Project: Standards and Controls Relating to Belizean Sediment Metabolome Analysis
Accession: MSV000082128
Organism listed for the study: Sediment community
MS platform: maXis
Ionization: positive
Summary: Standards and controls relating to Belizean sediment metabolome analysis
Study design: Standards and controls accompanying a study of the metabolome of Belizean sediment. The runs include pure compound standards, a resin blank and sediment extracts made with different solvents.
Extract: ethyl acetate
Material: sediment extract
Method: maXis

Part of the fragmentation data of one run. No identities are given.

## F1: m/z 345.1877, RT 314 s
107.083 25
133.065 40
163.072 89
177.086 100
178.089 33
207.097 75
237.112 50
269.135 48
283.154 24
343.208 26

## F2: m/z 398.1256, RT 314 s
133.064 100
151.070 26
207.030 59
225.044 26
243.052 81
356.133 24
363.269 28
373.069 38
375.111 48
376.109 49

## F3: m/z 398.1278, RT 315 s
89.057 25
133.061 79
151.071 40
151.093 40
225.045 44
243.052 100
315.208 27
367.194 26
373.072 38
375.106 86

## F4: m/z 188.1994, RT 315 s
131.046 12
133.064 10
134.067 7
137.096 6
141.070 7
153.118 8
169.120 19
176.982 8
184.824 5
188.202 100

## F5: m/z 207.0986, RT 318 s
119.086 9
120.031 4
146.056 4
149.101 4
161.096 9
177.088 100
189.090 36
190.099 5
195.067 4
207.098 13

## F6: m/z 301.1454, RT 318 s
79.053 13
105.031 4
107.083 4
133.064 20
151.075 100
152.078 11
177.089 4
195.099 6
239.116 4
299.267 50

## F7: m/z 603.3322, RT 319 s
163.071 24
165.086 34
177.087 68
195.100 43
207.100 100
283.151 64
315.177 53
345.185 25
539.276 16
571.304 27

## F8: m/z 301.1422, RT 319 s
79.054 12
105.032 3
107.086 7
133.063 20
151.074 100
152.077 7
163.071 3
165.085 2
195.096 2
299.270 40

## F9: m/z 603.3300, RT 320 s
163.073 19
165.086 34
177.085 80
195.096 43
207.097 100
239.123 28
283.149 59
301.166 18
315.176 48
571.302 31

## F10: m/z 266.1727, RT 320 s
105.028 17
151.075 47
189.020 18
205.155 21
221.090 27
223.040 18
225.045 21
243.055 38
251.066 20
266.170 100

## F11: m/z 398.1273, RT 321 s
133.060 19
151.073 34
207.031 29
225.044 47
243.055 43
357.108 23
363.278 26
373.073 34
375.115 100
376.115 23

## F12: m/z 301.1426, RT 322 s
79.052 10
107.084 4
133.063 15
151.074 100
152.078 11
299.269 15

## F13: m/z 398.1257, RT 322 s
133.063 62
151.072 38
189.023 38
207.031 43
225.039 40
243.053 73
373.071 49
375.111 100
376.114 18
392.098 19

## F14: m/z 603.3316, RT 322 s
163.071 30
165.087 39
177.087 82
195.096 38
207.098 100
239.122 27
271.147 19
283.150 81
315.174 67
571.309 39

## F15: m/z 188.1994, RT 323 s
85.099 3
96.091 3
128.059 3
132.078 4
151.117 4
157.057 3
160.986 5
170.099 4
170.189 3
188.200 100

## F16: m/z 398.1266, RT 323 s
133.064 78
207.033 41
225.042 33
243.053 100
363.271 65
373.069 40
375.112 93
376.111 39
379.265 32
381.283 87

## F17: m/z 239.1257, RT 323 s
105.032 20
106.033 9
117.070 7
163.074 100
164.078 9
181.126 9
193.066 8
221.103 6
221.156 17
239.127 8

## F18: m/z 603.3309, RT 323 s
163.073 28
165.086 58
177.087 98
195.096 53
207.097 70
283.151 83
284.154 22
315.177 100
571.304 41
585.324 21

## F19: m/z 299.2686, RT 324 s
79.052 7
107.083 5
133.063 16
151.073 100
152.075 10
161.057 5
207.099 5
212.198 6
232.117 11
299.268 86

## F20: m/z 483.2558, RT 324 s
163.071 61
177.086 100
178.086 22
207.098 88
239.128 22
269.131 41
283.151 48
357.165 34
389.190 20
451.229 37

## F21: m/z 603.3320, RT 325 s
163.071 42
165.088 43
177.086 100
195.097 64
207.097 91
283.149 67
315.177 40
509.263 28
571.307 36
585.317 34

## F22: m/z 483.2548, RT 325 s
163.070 66
177.087 100
207.096 100
269.132 39
283.148 61
345.181 16
357.166 36
389.192 27
421.224 20
451.232 28

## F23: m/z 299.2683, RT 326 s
105.033 3
133.062 3
149.059 5
151.073 42
161.060 9
163.073 3
179.068 5
201.098 3
213.201 4
299.268 100

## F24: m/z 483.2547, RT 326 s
163.071 30
177.087 93
207.097 100
269.134 35
283.151 39
345.190 15
357.166 31
389.196 17
419.202 14
451.232 30

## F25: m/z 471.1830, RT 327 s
163.073 5
195.062 9
281.098 15
282.095 2
299.110 8
300.112 3
367.136 8
385.147 11
469.113 4
471.183 100

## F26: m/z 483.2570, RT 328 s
163.071 69
164.073 12
177.087 96
207.097 100
239.127 16
269.133 25
283.149 45
357.168 30
389.197 26
451.227 30

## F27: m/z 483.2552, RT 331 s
163.071 55
177.087 86
207.097 100
269.134 54
283.151 86
345.187 32
357.164 52
389.190 28
421.220 31
451.230 29

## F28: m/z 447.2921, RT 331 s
177.087 11
193.046 5
207.096 5
237.075 4
283.151 8
359.199 6
429.118 3
445.239 2
445.278 10
447.293 100

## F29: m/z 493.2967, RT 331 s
163.072 16
177.087 100
178.089 21
207.097 89
253.140 19
283.150 88
359.206 20
429.241 21
447.256 16
491.317 55

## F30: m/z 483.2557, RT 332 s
163.072 53
177.087 93
207.097 100
269.135 60
283.151 72
345.186 21
357.166 59
389.192 34
421.219 28
451.229 50

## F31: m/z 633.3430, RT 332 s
163.070 84
177.087 82
207.097 100
225.108 31
239.122 40
283.150 50
301.162 39
315.180 21
345.191 21
601.305 30

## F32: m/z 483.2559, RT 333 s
163.071 44
177.087 92
207.098 100
269.135 60
283.150 78
313.142 21
345.186 31
357.166 48
389.192 38
451.229 46

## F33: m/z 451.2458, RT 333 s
163.072 15
177.088 100
207.098 72
208.099 13
283.151 56
284.151 5
359.203 46
360.210 6
389.214 6
448.290 8

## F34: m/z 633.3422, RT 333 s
163.071 75
177.087 100
195.096 19
207.098 93
225.107 22
239.125 31
283.149 49
301.159 25
315.177 33
601.307 23

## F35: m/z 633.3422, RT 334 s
163.072 55
177.087 97
207.098 100
225.106 26
239.122 28
253.140 29
283.149 62
301.163 25
315.176 56
601.316 50

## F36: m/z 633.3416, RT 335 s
163.071 61
177.087 100
207.098 98
239.124 25
269.135 20
283.147 48
284.147 15
301.162 15
315.174 35
601.318 22

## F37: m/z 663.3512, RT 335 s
163.071 67
177.087 100
207.098 97
239.126 42
269.134 34
283.149 39
345.184 21
359.202 22
505.240 23
569.283 19

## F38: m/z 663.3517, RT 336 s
163.069 75
177.085 89
207.097 100
208.099 16
269.136 25
283.150 59
315.175 16
359.200 26
475.224 23
631.323 24

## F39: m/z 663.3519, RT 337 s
163.071 75
177.086 85
207.098 100
239.121 32
283.149 80
301.162 40
315.175 35
551.274 39
569.289 31
631.328 34

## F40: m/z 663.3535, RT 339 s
163.071 49
177.087 100
195.098 13
207.097 59
239.122 23
269.133 14
283.150 38
359.200 15
475.226 16
569.293 14

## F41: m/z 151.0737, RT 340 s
79.051 22
80.055 5
81.028 3
104.058 3
107.024 3
107.086 15
117.087 3
132.093 3
139.052 3
151.075 100

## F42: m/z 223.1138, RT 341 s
149.022 40
150.025 7
157.096 8
162.047 9
163.058 23
172.125 13
176.064 8
177.073 14
205.104 8
223.112 100

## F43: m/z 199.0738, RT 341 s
107.088 7
139.071 12
140.049 5
153.064 5
155.058 5
159.063 6
169.084 5
171.002 11
181.064 100
199.077 10

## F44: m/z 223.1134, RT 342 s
149.024 20
161.041 10
162.047 12
163.061 18
171.114 10
172.125 15
176.061 14
177.072 31
205.106 13
223.114 100

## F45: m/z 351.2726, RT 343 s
83.082 18
89.058 18
133.084 35
149.023 22
195.120 84
290.949 34
333.256 21
349.114 18
349.196 21
351.274 100

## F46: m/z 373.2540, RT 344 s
101.041 2
189.090 3
236.117 3
271.085 2
327.370 3
339.146 2
357.150 2
371.186 5
371.238 23
373.256 100

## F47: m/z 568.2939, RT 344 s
99.043 100
133.084 11
207.099 21
311.144 11
313.171 12
344.673 14
347.168 25
354.338 12
555.362 21
568.295 51

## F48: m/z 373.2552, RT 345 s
216.104 3
224.095 3
267.108 2
353.167 3
354.191 2
355.126 2
371.134 3
371.184 5
371.236 13
373.256 100

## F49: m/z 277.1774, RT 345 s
111.120 8
117.072 7
123.076 5
176.108 5
195.103 6
231.176 8
239.114 5
259.153 6
275.143 5
277.176 100

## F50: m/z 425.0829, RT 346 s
163.067 19
165.072 11
165.085 19
171.118 25
202.214 17
207.102 13
269.135 12
349.097 13
423.220 19
425.086 100

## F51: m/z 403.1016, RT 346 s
149.020 44
193.048 100
194.055 19
237.078 19
285.094 17
341.066 41
359.075 66
385.087 70
386.096 26
401.250 19

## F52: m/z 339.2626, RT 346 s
169.131 9
193.048 11
278.213 11
279.250 10
293.149 8
320.128 11
337.115 13
337.207 16
337.279 11
339.262 100

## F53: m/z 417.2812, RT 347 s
133.065 3
163.072 6
177.088 4
193.050 4
195.092 4
283.151 7
336.675 3
372.124 4
415.266 19
417.284 100

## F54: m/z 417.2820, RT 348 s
151.074 3
177.081 5
195.099 3
239.120 3
314.166 3
323.156 3
349.096 9
415.216 4
415.265 24
417.280 100

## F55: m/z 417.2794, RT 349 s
151.071 5
177.087 8
239.118 3
330.170 2
331.085 3
343.184 3
349.100 5
372.108 2
415.266 37
417.282 100

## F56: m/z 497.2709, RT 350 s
163.071 32
177.087 100
178.087 13
207.097 90
255.114 13
283.149 81
357.167 16
359.196 13
433.216 11
465.244 70

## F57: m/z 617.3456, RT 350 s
141.128 14
165.087 62
177.087 75
195.099 87
207.096 80
271.153 23
283.152 51
359.197 35
585.321 100
586.335 15

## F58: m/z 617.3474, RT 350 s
165.087 45
177.086 56
195.097 52
207.096 68
271.150 42
272.154 9
283.149 43
359.201 47
585.324 100
586.318 22

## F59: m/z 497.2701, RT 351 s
163.071 27
177.087 100
178.090 17
207.098 99
208.100 11
283.150 67
284.159 14
357.168 18
359.199 20
465.242 32

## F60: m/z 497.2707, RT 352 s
163.070 19
177.086 100
207.098 78
208.102 10
283.149 47
284.152 9
301.161 10
357.164 19
433.219 17
465.246 31

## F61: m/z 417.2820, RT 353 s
133.063 1
163.074 2
165.093 2
207.097 2
349.095 3
372.114 2
415.137 2
415.194 2
415.267 13
417.282 100

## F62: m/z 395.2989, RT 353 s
83.083 20
89.057 20
107.081 14
133.088 18
155.144 15
177.113 10
221.138 10
239.148 18
372.122 10
395.299 100

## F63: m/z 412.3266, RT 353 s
89.058 14
157.079 11
165.085 13
177.112 12
377.289 24
393.286 20
395.301 100
396.300 31
410.309 14
412.326 16

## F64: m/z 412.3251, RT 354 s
133.085 22
155.141 19
157.083 32
239.149 17
322.165 13
393.289 38
394.301 14
395.300 100
396.300 18
410.313 15

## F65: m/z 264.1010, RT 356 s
102.064 8
105.030 26
115.052 22
142.063 74
190.129 6
217.157 18
245.120 6
245.195 6
255.012 8
264.102 100

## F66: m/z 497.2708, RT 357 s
177.087 92
207.098 97
253.141 11
283.150 100
284.150 10
357.167 36
359.202 19
433.217 22
465.244 70
466.249 13

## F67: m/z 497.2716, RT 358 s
163.070 14
177.086 87
207.097 83
283.151 100
284.154 12
357.166 29
359.202 21
433.216 18
465.245 70
466.246 12

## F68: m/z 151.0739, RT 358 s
79.053 34
80.058 6
107.083 14
109.003 5
128.041 6
132.096 4
133.061 6
151.074 100

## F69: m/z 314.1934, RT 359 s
121.103 8
159.073 6
163.075 8
195.136 86
196.139 11
211.173 7
237.146 8
255.159 100
256.160 15
269.108 8

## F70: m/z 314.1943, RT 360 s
105.031 8
133.064 21
195.064 11
195.137 93
223.061 7
255.159 100
256.160 10
269.100 9
295.129 10
299.198 10

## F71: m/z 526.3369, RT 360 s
139.074 7
163.071 7
193.154 6
195.136 47
196.141 6
255.158 100
256.160 14
272.183 66
273.190 10
277.139 19

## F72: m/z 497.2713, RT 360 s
163.072 16
177.086 100
178.087 12
207.098 84
283.150 75
284.155 12
357.168 25
359.203 20
433.219 24
465.245 50

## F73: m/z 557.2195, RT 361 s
195.063 5
213.070 5
281.100 12
299.109 10
301.086 5
367.136 12
385.147 6
453.171 9
471.177 8
557.220 100

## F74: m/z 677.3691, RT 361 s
163.071 39
177.086 65
207.097 100
239.125 14
253.140 13
283.149 32
359.202 26
613.315 13
615.326 14
645.347 14

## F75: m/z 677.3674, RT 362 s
163.071 50
177.086 80
207.097 100
239.124 23
283.149 69
359.202 39
551.279 26
583.305 39
613.315 26
645.340 49

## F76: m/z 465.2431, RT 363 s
163.071 23
177.087 100
178.089 13
207.097 72
253.142 19
283.149 61
357.165 25
389.189 12
463.278 12
465.243 44

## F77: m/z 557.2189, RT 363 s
141.123 8
281.096 11
289.138 6
367.148 8
385.150 6
453.170 9
471.187 6
554.424 25
555.432 7
557.221 100

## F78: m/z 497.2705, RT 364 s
163.071 14
177.087 76
207.098 79
283.150 100
284.152 10
357.166 33
359.203 18
433.219 22
465.245 68
466.248 11

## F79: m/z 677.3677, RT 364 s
163.071 38
177.087 100
207.099 78
239.123 12
269.136 18
283.150 46
345.187 13
359.204 18
583.310 17
645.335 13

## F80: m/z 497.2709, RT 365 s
163.071 16
177.087 90
207.098 85
253.141 10
283.150 100
284.152 13
357.167 29
359.202 19
433.218 23
465.245 65

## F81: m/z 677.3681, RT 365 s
163.071 43
177.087 100
207.098 90
239.124 24
269.133 20
283.150 59
315.177 26
359.202 27
551.280 22
645.341 24

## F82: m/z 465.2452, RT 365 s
163.073 41
177.084 100
178.086 16
207.096 54
239.125 16
253.135 20
283.153 91
285.163 15
433.219 33
465.241 26

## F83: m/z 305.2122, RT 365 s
155.143 19
171.111 20
207.099 21
229.122 40
266.073 19
283.068 19
287.191 21
289.143 100
290.147 20
303.179 25

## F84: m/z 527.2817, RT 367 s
89.057 14
155.139 15
177.086 77
207.098 100
283.148 70
357.167 14
359.199 22
433.224 30
465.248 27
495.255 37

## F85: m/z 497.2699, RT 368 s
163.071 15
177.087 85
207.098 84
283.150 100
284.152 13
357.165 28
359.202 22
433.219 21
465.244 62
466.245 11

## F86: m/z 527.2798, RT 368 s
155.142 21
163.071 19
177.086 83
178.087 20
207.097 100
283.149 47
357.163 19
433.216 17
465.251 14
495.257 22

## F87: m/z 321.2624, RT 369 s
83.084 9
89.058 24
97.098 7
133.084 15
151.097 48
152.102 7
183.119 7
216.102 7
259.227 7
321.264 100

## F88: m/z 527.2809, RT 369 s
163.069 9
177.087 100
178.090 11
207.097 57
208.099 9
253.138 13
283.146 47
433.217 18
465.240 11
495.256 10

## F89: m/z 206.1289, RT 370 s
119.083 16
120.087 13
158.020 15
160.055 13
161.066 14
182.058 16
184.071 15
195.043 16
200.076 12
206.128 100

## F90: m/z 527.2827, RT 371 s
177.087 100
207.096 85
253.142 19
283.152 52
357.167 16
359.208 18
403.212 13
433.220 11
465.244 21
495.260 32

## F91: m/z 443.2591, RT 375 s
163.072 49
177.086 19
195.098 15
207.099 11
273.144 18
274.159 12
305.174 23
335.182 100
336.181 24
411.236 67

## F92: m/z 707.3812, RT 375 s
177.089 97
207.096 100
253.142 32
283.152 72
315.176 26
345.197 29
359.199 20
551.279 32
613.329 20
675.365 20

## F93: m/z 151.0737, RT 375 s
79.052 20
90.069 8
100.015 9
107.072 6
107.086 15
121.064 7
125.058 6
133.058 7
134.054 6
151.073 100

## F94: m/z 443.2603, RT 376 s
163.069 18
177.086 18
195.096 15
207.096 13
273.144 26
305.169 23
335.182 100
411.230 37
412.240 18
443.264 15

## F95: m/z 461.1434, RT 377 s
149.020 31
163.039 28
163.075 15
193.048 44
207.062 80
207.098 20
237.075 100
238.078 15
417.116 15
443.131 18

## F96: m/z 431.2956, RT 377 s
133.061 2
149.022 4
327.094 3
363.119 6
381.127 3
386.138 3
409.149 3
429.237 4
429.282 20
431.298 100

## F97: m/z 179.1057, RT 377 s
120.042 6
122.052 8
133.064 6
144.079 9
153.066 6
156.069 5
179.104 100

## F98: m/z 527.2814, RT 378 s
163.070 18
177.087 100
207.097 83
283.149 57
327.157 12
357.165 31
359.203 21
433.216 21
465.237 13
495.256 16

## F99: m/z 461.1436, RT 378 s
149.024 17
163.035 22
163.071 15
193.048 28
207.064 100
237.074 88
238.082 16
417.120 32
429.119 18
443.137 21

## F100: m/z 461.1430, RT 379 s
149.022 35
163.036 21
193.048 20
207.064 100
237.077 97
238.080 26
417.111 29
429.115 21
443.126 23
459.295 20

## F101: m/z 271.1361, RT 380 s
91.051 35
105.030 26
106.035 18
175.152 17
200.149 17
217.169 31
235.069 22
235.155 22
252.190 40
271.136 100

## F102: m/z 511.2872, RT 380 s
163.072 88
177.086 100
207.097 100
269.134 68
283.148 77
345.191 40
385.199 66
417.224 34
479.265 37
497.369 26

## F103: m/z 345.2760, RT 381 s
163.106 6
165.090 13
172.123 6
173.062 8
226.215 100
227.218 25
278.119 7
311.164 8
343.263 12
345.276 79

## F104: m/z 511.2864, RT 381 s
133.082 25
163.070 64
177.087 77
207.098 100
239.124 30
269.136 73
283.152 73
387.173 22
479.263 41
497.367 27

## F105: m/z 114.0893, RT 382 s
97.054 9
97.067 10
114.088 100

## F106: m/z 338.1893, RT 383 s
91.051 8
121.060 5
143.071 9
144.077 12
163.071 8
209.138 5
213.058 5
259.206 8
284.144 5
338.190 100

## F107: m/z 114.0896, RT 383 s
90.947 5
100.942 10
108.955 9
114.090 100

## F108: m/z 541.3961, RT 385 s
117.092 100
155.143 47
175.131 60
233.174 50
271.133 41
289.147 58
291.213 38
363.111 44
523.384 39
541.400 74

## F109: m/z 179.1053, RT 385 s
83.090 10
89.061 11
120.089 9
123.042 14
130.980 9
133.062 11
135.081 12
137.016 7
162.099 9
179.107 100

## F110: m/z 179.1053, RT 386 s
105.034 13
108.068 17
112.988 11
135.009 9
140.000 10
152.064 16
161.081 12
166.062 12
167.060 11
179.105 100

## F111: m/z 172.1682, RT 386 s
102.091 6
131.997 8
144.138 4
148.020 7
150.009 9
155.107 8
158.999 4
172.168 100

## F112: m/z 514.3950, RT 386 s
89.057 25
163.071 32
177.088 22
207.095 34
283.151 44
495.351 100
497.368 63
512.265 22
512.381 57
514.390 83

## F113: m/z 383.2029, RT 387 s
105.035 16
220.098 12
251.127 11
269.133 16
270.132 12
289.166 12
351.212 17
365.287 20
373.760 19
383.201 100

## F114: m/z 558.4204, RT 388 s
89.058 28
131.068 28
133.085 50
177.086 35
303.161 24
523.387 34
539.370 26
541.396 61
556.407 70
558.421 100

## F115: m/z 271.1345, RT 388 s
213.089 22
215.076 12
235.173 12
237.045 14
237.183 15
254.165 12
254.211 51
255.155 13
256.266 14
271.134 100

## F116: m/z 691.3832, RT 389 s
163.071 18
177.087 100
207.098 87
208.099 12
253.140 17
269.133 12
283.150 49
359.202 27
597.324 24
627.325 14

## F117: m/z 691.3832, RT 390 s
163.070 28
177.088 100
207.098 85
239.122 16
283.150 56
345.181 17
359.203 39
597.324 33
627.329 32
659.353 27

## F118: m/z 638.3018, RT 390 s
155.059 45
173.077 33
177.087 34
259.114 42
345.177 34
374.701 31
453.178 76
635.397 100
636.395 42
638.308 31
